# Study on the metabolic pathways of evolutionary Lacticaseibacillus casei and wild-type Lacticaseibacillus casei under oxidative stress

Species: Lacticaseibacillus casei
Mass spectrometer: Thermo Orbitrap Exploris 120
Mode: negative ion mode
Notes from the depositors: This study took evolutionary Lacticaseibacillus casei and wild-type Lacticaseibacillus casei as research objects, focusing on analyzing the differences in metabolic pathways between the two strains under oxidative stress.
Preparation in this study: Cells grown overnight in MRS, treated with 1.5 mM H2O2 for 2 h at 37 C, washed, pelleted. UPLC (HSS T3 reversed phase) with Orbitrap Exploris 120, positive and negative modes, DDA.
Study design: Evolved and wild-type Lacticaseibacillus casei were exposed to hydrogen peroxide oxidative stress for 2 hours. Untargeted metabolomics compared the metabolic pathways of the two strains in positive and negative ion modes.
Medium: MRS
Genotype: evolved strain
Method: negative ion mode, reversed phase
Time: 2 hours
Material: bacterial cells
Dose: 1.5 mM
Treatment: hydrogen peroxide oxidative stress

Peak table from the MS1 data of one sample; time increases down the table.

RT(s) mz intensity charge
164 380.1463 4.6e5 1
164 302.1359 1.5e6 1
164 461.0731 5.8e5 2
164 481.2056 4.6e5 1
165 329.1828 4.5e5 -
165 641.2546 5.1e5 1
165 526.2633 9.4e5 1
165 430.1942 9.1e5 -
165 315.1675 9.0e5 -
166 270.1460 7.2e5 1
166 382.1619 4.5e5 -
166 353.1465 3.4e6 1
166 201.1245 1.4e6 1
166 735.7862 4.2e5 2
166 834.4233 2.0e6 1
166 673.3166 1.3e6 1
166 316.1516 1.3e6 1
166 707.2751 8.0e5 2
167 878.3489 3.6e6 2
167 207.0875 5.5e5 -
167 279.1351 1.0e6 1
167 632.7645 9.0e5 2
167 341.1465 7.7e5 1
167 212.0565 7.0e5 1
167 371.2411 5.6e5 1
167 443.1784 5.6e5 1
167 819.4123 1.0e6 1
167 375.2248 5.5e5 1
167 287.0336 4.4e5 -
168 308.1253 1.6e6 1
168 349.1616 1.4e6 1
168 360.1774 8.3e5 -
168 525.2314 6.4e5 -
168 286.1773 5.3e5 -
168 699.2939 4.6e5 1
168 258.1459 2.3e6 1
168 231.1350 1.8e6 1
168 366.1306 4.6e5 -
168 541.2634 4.5e5 -
169 695.2993 2.1e6 1
